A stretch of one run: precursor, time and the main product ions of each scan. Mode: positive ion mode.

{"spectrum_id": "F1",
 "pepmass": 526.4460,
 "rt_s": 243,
 "mass_to_charge": [88.1136, 251.0467, 315.3047, 317.3101, 333.3161, 335.3278, 351.3259, 361.3142, 363.1696, 379.3204, 395.3521, 415.2745, 439.3416, 449.3348, 456.3679, 475.2966, 492.3366, 492.4043],
 "int": [26, 13, 19, 10, 32, 15, 37, 17, 26, 11, 13, 13, 92, 100, 33, 32, 10, 78]}

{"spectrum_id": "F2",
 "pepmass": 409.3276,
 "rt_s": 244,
 "mass_to_charge": [57.0727, 149.0227, 150.0266, 167.0340, 168.0367, 177.0058, 177.0431, 191.0683, 195.0162, 195.0506, 219.0565, 219.0898, 237.0641, 279.0950, 279.1584, 280.1640, 392.2875, 409.3289],
 "int": [3, 100, 38, 13, 6, 3, 6, 4, 8, 4, 13, 4, 7, 24, 4, 5, 28, 9]}

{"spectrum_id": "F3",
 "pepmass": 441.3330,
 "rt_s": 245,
 "mass_to_charge": [149.0223, 150.0255, 156.1370, 167.0331, 174.1477, 191.0728, 209.0833, 210.0835, 219.0545, 279.0929, 279.1535, 280.1626, 297.2775, 392.2893, 409.3245, 430.2452, 430.3879, 441.3315],
 "int": [13, 7, 4, 5, 13, 3, 5, 3, 7, 9, 2, 5, 21, 30, 15, 5, 100, 23]}

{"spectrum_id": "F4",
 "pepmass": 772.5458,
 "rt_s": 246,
 "mass_to_charge": [149.0237, 174.1470, 184.0725, 209.0800, 210.0838, 219.0921, 279.0909, 297.2791, 383.3107, 392.2849, 409.3265, 413.2692, 413.3652, 430.2448, 430.3876, 441.3294, 754.5348, 772.5468],
 "int": [3, 3, 68, 4, 2, 3, 8, 15, 2, 24, 12, 3, 2, 7, 91, 49, 96, 100]}

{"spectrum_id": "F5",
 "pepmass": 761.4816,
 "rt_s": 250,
 "mass_to_charge": [179.1054, 184.0729, 219.1742, 256.2624, 326.3412, 688.3909, 744.4597, 761.4797],
 "int": [5, 5, 100, 7, 65, 2, 6, 91]}

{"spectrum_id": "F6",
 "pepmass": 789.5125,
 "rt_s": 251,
 "mass_to_charge": [184.0736, 756.5544, 761.4838, 774.5513, 789.5171],
 "int": [15, 100, 13, 28, 23]}

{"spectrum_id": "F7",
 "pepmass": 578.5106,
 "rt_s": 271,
 "mass_to_charge": [303.3041, 321.3151, 324.3270, 338.3405, 360.3230, 383.3316, 383.3588, 383.3989, 525.4692, 561.4892, 578.5107],
 "int": [6, 7, 2, 52, 100, 36, 3, 56, 2, 10, 5]}

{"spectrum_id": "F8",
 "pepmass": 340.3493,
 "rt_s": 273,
 "mass_to_charge": [71.0881, 135.1150, 136.1199, 149.1323, 150.1350, 154.1316, 163.1457, 178.1672, 205.1962, 268.2595, 283.2824, 304.3077, 305.3103, 321.3170, 322.3185, 323.3232, 338.2656, 340.3477],
 "int": [5, 8, 6, 5, 7, 5, 5, 5, 5, 5, 4, 40, 6, 21, 74, 14, 5, 100]}

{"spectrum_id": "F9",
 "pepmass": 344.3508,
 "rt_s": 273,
 "mass_to_charge": [304.3073, 305.3149, 321.3178, 322.3199, 323.3216, 327.0766, 339.3438, 340.3479, 344.3486],
 "int": [8, 4, 5, 13, 5, 4, 100, 32, 56]}

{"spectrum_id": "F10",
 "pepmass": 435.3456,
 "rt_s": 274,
 "mass_to_charge": [268.2630, 303.3053, 321.3146, 338.3401, 338.3763, 396.3954, 411.3814, 418.1607],
 "int": [2, 13, 20, 100, 2, 4, 3, 4]}

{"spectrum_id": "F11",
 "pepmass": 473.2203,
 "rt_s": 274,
 "mass_to_charge": [147.0209, 149.0227, 165.0306, 167.0335, 279.1556, 303.3035, 321.3147, 338.3416, 361.0972, 391.2821, 394.2991, 396.3943, 413.2690, 417.1576, 418.1624, 436.3123, 436.3391, 473.2231],
 "int": [13, 36, 11, 8, 6, 15, 12, 97, 9, 23, 21, 6, 6, 100, 10, 22, 29, 46]}

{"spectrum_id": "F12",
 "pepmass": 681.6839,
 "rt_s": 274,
 "mass_to_charge": [184.0732, 344.3500, 417.1569, 453.1184, 509.1842, 565.2455, 621.3092, 638.3366, 673.5281, 681.6831],
 "int": [54, 100, 4, 2, 7, 6, 39, 5, 98, 25]}

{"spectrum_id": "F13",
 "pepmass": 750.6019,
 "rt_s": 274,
 "mass_to_charge": [184.0728, 343.3486, 344.3493, 413.2653, 509.1819, 565.2430, 621.3082, 638.3356, 673.5253, 681.3646, 681.6843, 750.5984],
 "int": [8, 2, 100, 71, 3, 3, 22, 2, 56, 3, 20, 9]}

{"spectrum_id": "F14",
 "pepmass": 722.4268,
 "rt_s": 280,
 "mass_to_charge": [102.1283, 509.1851, 621.3087, 679.3623, 722.4297],
 "int": [12, 1, 11, 41, 100]}

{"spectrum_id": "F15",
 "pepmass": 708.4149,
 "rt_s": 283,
 "mass_to_charge": [88.1136, 643.2919, 706.1420, 708.4144],
 "int": [14, 24, 1, 100]}

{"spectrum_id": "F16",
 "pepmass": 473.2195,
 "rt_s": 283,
 "mass_to_charge": [57.0722, 117.0088, 147.0204, 147.1152, 159.0198, 165.0303, 215.0847, 229.0025, 305.0367, 361.0986, 361.1905, 417.1584, 417.2582, 473.2258],
 "int": [4, 3, 15, 9, 4, 16, 2, 3, 7, 13, 4, 100, 2, 38]}

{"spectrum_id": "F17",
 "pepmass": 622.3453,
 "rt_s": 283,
 "mass_to_charge": [223.0515, 224.0545, 271.2056, 272.2093, 279.1142, 280.1173, 335.1769, 336.1805, 417.1588, 434.1559, 453.1221, 454.1257, 473.2195, 509.1849, 510.1888, 565.2477, 566.2509, 620.3227],
 "int": [14, 6, 6, 9, 12, 10, 11, 15, 17, 5, 13, 22, 6, 33, 100, 11, 84, 4]}

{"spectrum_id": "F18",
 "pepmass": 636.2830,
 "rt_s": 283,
 "mass_to_charge": [223.0515, 224.0560, 271.2041, 272.2082, 279.1141, 280.1170, 335.1781, 336.1801, 398.0641, 433.1537, 434.1566, 453.1212, 454.1249, 509.1864, 510.1881, 565.2453, 566.2466, 622.3146],
 "int": [11, 5, 3, 3, 6, 4, 3, 3, 2, 3, 2, 8, 13, 11, 37, 3, 21, 100]}

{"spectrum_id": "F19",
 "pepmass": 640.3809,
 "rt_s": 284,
 "mass_to_charge": [223.0516, 271.2058, 279.1145, 335.1775, 336.1799, 337.1824, 453.1220, 454.1249, 455.1283, 509.1842, 510.1887, 511.1911, 565.2462, 566.2502, 567.2540, 621.3111, 622.3130, 623.3142],
 "int": [4, 2, 4, 3, 2, 2, 8, 3, 3, 16, 10, 19, 3, 5, 20, 8, 6, 100]}

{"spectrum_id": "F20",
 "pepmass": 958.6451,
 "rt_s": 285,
 "mass_to_charge": [509.1851, 565.2471, 621.3099, 806.5681, 824.5768, 958.6453],
 "int": [6, 7, 100, 12, 9, 48]}

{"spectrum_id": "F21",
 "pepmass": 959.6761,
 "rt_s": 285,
 "mass_to_charge": [335.1777, 509.1844, 510.1878, 565.2474, 566.2507, 621.3111, 622.3152],
 "int": [2, 9, 3, 10, 5, 100, 64]}

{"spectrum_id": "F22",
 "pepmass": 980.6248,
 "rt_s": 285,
 "mass_to_charge": [335.1765, 509.1860, 510.1874, 565.2486, 566.2532, 621.3100, 622.3148, 643.2919, 958.6439, 959.6483, 980.6250],
 "int": [2, 9, 7, 9, 9, 82, 100, 74, 9, 76, 28]}

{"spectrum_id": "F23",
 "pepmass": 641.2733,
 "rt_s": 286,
 "mass_to_charge": [223.0508, 453.1215, 455.1267, 509.1852, 510.1869, 511.1895, 512.1929, 565.2474, 567.2528, 568.2554, 623.3155, 624.3195],
 "int": [2, 3, 2, 10, 2, 8, 10, 14, 4, 11, 8, 100]}

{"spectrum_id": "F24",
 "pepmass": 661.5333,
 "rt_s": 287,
 "mass_to_charge": [184.0728, 456.1307, 511.1909, 512.1935, 567.2490, 568.2561, 572.2560, 623.3130, 624.3174, 641.3449, 659.2635, 661.5251],
 "int": [79, 2, 5, 7, 2, 7, 2, 3, 56, 8, 61, 100]}

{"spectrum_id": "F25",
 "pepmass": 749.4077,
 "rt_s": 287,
 "mass_to_charge": [129.1014, 184.0723, 512.1917, 568.2574, 624.3187, 641.3395, 659.2632, 661.2662, 661.5237, 749.4012],
 "int": [14, 52, 4, 2, 22, 3, 27, 9, 100, 5]}

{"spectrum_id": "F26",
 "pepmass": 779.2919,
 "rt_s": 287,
 "mass_to_charge": [184.0727, 512.1895, 624.3186, 641.3435, 643.2891, 659.2635, 661.2656, 661.5251, 719.2755, 737.2876, 749.3966],
 "int": [14, 2, 17, 2, 3, 20, 8, 68, 100, 33, 10]}

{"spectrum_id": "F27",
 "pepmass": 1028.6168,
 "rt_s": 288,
 "mass_to_charge": [391.2838, 509.1840, 565.2470, 621.3105, 624.3204, 638.3363, 659.2657, 661.5261, 719.2754, 737.2874, 779.3315, 1028.6106],
 "int": [2, 3, 6, 100, 3, 43, 3, 9, 25, 8, 10, 12]}

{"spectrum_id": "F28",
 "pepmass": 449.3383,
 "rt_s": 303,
 "mass_to_charge": [59.0629, 139.0739, 149.0233, 167.0335, 193.0848, 209.0805, 279.1604, 284.2968, 289.2944, 307.3029, 354.3744, 391.2824, 413.2654, 419.2563, 419.3150, 436.3432, 445.3644, 449.3379],
 "int": [100, 7, 29, 12, 4, 15, 9, 6, 6, 9, 26, 54, 69, 4, 5, 29, 31, 19]}

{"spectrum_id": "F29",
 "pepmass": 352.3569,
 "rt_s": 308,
 "mass_to_charge": [59.0613, 121.0293, 138.0671, 149.0221, 159.0502, 177.0041, 177.0410, 177.0798, 191.0742, 195.0170, 195.0519, 205.0875, 219.0611, 237.0633, 279.0923, 279.1458, 279.1600, 352.3578],
 "int": [5, 14, 8, 100, 6, 18, 10, 17, 9, 43, 32, 7, 39, 11, 78, 6, 6, 24]}

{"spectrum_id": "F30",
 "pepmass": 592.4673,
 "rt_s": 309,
 "mass_to_charge": [149.0242, 177.0418, 191.0749, 195.0177, 209.0815, 219.0611, 219.0853, 237.1065, 279.0919, 279.1199, 342.3314, 352.3609, 363.1653, 417.1606, 417.2108, 475.2836, 492.4026, 592.4691],
 "int": [24, 18, 12, 18, 13, 11, 24, 14, 66, 22, 11, 94, 22, 93, 12, 10, 13, 100]}

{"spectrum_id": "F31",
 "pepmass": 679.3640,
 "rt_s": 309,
 "mass_to_charge": [59.0622, 184.0732, 675.5433, 679.3611],
 "int": [4, 63, 100, 15]}

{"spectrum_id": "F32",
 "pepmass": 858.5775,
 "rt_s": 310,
 "mass_to_charge": [59.0617, 184.0728, 391.2839, 436.3432, 675.5421, 679.3623, 780.5517, 798.4783, 798.5626, 808.5826, 826.4971, 826.5933, 858.5750],
 "int": [5, 42, 6, 4, 90, 18, 38, 2, 45, 100, 2, 75, 49]}

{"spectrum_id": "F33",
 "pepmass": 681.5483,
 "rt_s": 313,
 "mass_to_charge": [156.1380, 174.1483, 325.3105, 383.3289, 458.4200, 498.4843, 622.4775, 681.5504],
 "int": [3, 14, 15, 12, 100, 6, 13, 37]}

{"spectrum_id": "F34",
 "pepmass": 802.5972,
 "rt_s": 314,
 "mass_to_charge": [184.0736, 458.4193, 681.5510, 725.5562, 784.5848, 802.5951],
 "int": [25, 4, 6, 9, 100, 55]}

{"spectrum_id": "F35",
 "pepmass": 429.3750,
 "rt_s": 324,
 "mass_to_charge": [149.0231, 165.0899, 167.0348, 191.0702, 209.0821, 233.1550, 262.2469, 279.1599, 340.3590, 391.2821, 417.1584],
 "int": [100, 13, 21, 8, 8, 2, 2, 12, 45, 34, 7]}

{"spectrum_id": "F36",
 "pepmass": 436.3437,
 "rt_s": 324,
 "mass_to_charge": [57.0709, 71.0868, 147.1154, 149.0231, 163.1129, 165.0901, 167.0339, 191.0679, 209.0812, 279.1572, 340.3560, 391.2841, 417.1627, 429.2356, 429.3196, 429.3740, 436.3415],
 "int": [4, 3, 2, 100, 3, 25, 21, 5, 14, 10, 45, 56, 10, 3, 4, 22, 26]}

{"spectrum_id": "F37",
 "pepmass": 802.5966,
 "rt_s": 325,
 "mass_to_charge": [149.0221, 184.0727, 185.0750, 279.1577, 340.3557, 391.2838, 417.1578, 429.3694, 436.3396, 447.3452, 449.3359, 475.2957, 492.6014, 678.5078, 723.5684, 740.5148, 784.5808, 802.5891],
 "int": [3, 93, 2, 3, 9, 16, 3, 8, 8, 4, 7, 3, 3, 100, 3, 4, 94, 81]}

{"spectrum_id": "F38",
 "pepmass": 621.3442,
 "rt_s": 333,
 "mass_to_charge": [225.0677, 352.3582, 415.1841, 431.3649, 469.3292, 469.3644, 505.4023, 505.4381, 509.1878, 621.3468],
 "int": [2, 14, 4, 12, 18, 100, 9, 8, 2, 72]}

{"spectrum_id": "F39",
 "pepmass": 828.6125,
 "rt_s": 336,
 "mass_to_charge": [184.0725, 219.1743, 780.5510, 784.5257, 801.5515, 810.5973, 828.6086],
 "int": [10, 100, 5, 10, 61, 29, 29]}

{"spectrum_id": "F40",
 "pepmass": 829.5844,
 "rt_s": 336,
 "mass_to_charge": [184.0729, 219.1740, 780.5516, 784.5224, 801.5509, 810.5986, 811.6016, 829.5853],
 "int": [6, 7, 1, 2, 16, 19, 8, 100]}

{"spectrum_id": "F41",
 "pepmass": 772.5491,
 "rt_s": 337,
 "mass_to_charge": [184.0726, 528.4749, 566.4891, 652.4674, 690.4828, 711.5408, 712.5423, 719.5641, 749.5534, 766.5363, 772.5484],
 "int": [26, 19, 14, 28, 17, 100, 5, 22, 61, 49, 39]}

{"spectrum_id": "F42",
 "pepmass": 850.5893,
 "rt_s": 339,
 "mass_to_charge": [184.0727, 667.5243, 774.5580, 791.5115, 806.5059, 822.4814, 832.5848, 850.5922],
 "int": [6, 2, 2, 3, 47, 100, 12, 37]}

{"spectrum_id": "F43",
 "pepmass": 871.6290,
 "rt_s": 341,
 "mass_to_charge": [88.1129, 184.0724, 439.2011, 495.2629, 551.3254, 721.5812, 758.5654, 871.6245],
 "int": [12, 17, 4, 3, 8, 23, 100, 65]}

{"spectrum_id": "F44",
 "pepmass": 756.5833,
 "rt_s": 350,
 "mass_to_charge": [184.0736, 689.5614, 715.5742, 727.5723, 754.1320, 754.5387],
 "int": [100, 4, 8, 13, 4, 54]}

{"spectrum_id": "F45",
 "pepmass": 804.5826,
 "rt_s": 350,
 "mass_to_charge": [184.0737, 219.1743, 220.1772, 756.5504, 780.5543],
 "int": [43, 3, 3, 5, 100]}

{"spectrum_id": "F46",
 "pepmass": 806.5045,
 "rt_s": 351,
 "mass_to_charge": [184.0733, 219.1740, 220.1764, 756.5528, 780.5538, 804.5549],
 "int": [33, 2, 3, 3, 55, 100]}

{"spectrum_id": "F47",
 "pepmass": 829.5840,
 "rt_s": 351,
 "mass_to_charge": [184.0732, 219.1738, 756.5543, 780.5518, 804.5524, 806.4901, 806.5645, 811.6040, 822.4798, 822.5631, 829.5838],
 "int": [5, 2, 1, 18, 33, 3, 47, 3, 15, 2, 100]}

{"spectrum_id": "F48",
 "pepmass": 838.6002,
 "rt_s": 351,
 "mass_to_charge": [184.0726, 219.1750, 780.5511, 804.5479, 806.5129, 806.5678, 811.6052, 822.4782, 829.5861],
 "int": [6, 3, 30, 25, 9, 30, 3, 7, 100]}

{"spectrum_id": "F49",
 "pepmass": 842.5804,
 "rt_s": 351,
 "mass_to_charge": [59.0628, 184.0727, 780.5534, 804.5527, 806.5129, 806.5653, 811.5986, 822.4895, 829.5841, 838.6107, 842.5803],
 "int": [11, 3, 20, 10, 5, 12, 2, 4, 50, 5, 100]}

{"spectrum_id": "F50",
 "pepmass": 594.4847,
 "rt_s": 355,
 "mass_to_charge": [104.1075, 125.0001, 139.0749, 149.0948, 151.0726, 163.1484, 165.0529, 165.0900, 184.0722, 193.0824, 289.2861, 307.2978, 399.3564, 417.3682, 427.3542, 428.3683, 445.3660, 594.4855],
 "int": [3, 2, 11, 2, 2, 2, 2, 4, 6, 3, 5, 7, 3, 7, 4, 3, 45, 100]}

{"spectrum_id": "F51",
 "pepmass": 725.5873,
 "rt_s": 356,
 "mass_to_charge": [184.0736, 542.4909, 666.4833, 703.5732, 723.2358],
 "int": [29, 61, 100, 11, 2]}

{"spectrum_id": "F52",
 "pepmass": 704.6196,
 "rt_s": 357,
 "mass_to_charge": [124.9997, 184.0730, 184.9604, 185.0758, 686.5663, 702.3234],
 "int": [4, 100, 3, 37, 9, 6]}

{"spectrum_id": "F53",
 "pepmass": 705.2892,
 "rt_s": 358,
 "mass_to_charge": [184.0736, 185.0765, 186.0778, 687.5684],
 "int": [100, 25, 8, 2]}

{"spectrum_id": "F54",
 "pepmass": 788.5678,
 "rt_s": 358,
 "mass_to_charge": [184.0731, 185.0762, 603.5367, 647.5003, 704.5814, 705.5790, 718.5365, 730.5369, 780.5522],
 "int": [44, 3, 3, 10, 6, 100, 79, 14, 5]}

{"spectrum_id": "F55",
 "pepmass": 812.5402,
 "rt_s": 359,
 "mass_to_charge": [184.0724, 603.5327, 627.5345, 647.5009, 705.5812, 718.5386, 730.5396, 780.5572, 788.5756, 792.5536, 794.6001, 812.5421],
 "int": [22, 3, 8, 2, 13, 8, 3, 3, 11, 100, 6, 7]}

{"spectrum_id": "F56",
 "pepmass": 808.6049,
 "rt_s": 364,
 "mass_to_charge": [184.0733, 185.0761, 186.0774, 805.9883, 806.5684],
 "int": [89, 13, 4, 2, 100]}

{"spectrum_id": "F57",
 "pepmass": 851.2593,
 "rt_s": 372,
 "mass_to_charge": [184.0725, 299.0599, 355.0689, 356.0697, 359.0274, 360.0285, 371.1002, 372.1013, 429.0883, 430.0867, 445.1191, 446.1194, 547.3972, 681.4713, 698.4981, 816.2132, 851.2509],
 "int": [3, 4, 11, 9, 3, 2, 10, 8, 4, 4, 5, 6, 3, 100, 43, 7, 61]}

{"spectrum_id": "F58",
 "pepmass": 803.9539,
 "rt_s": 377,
 "mass_to_charge": [184.0723, 185.0751, 549.4853, 571.4702, 621.4826, 695.4601, 732.5521, 745.4749, 754.5341, 758.5690, 782.5659, 783.5704, 784.5743],
 "int": [35, 3, 4, 10, 5, 13, 62, 6, 100, 2, 23, 21, 7]}

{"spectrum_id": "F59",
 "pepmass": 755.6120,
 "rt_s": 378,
 "mass_to_charge": [184.0730, 579.5339, 751.5670, 755.6044],
 "int": [50, 82, 8, 100]}

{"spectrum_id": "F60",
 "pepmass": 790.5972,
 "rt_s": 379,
 "mass_to_charge": [184.0728, 579.5321, 580.5369, 581.5399, 605.5463, 732.5504, 758.5685, 770.5684, 782.5679],
 "int": [35, 4, 3, 12, 3, 3, 4, 100, 63]}

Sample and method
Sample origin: Homo sapiens
Material: plasma
Study: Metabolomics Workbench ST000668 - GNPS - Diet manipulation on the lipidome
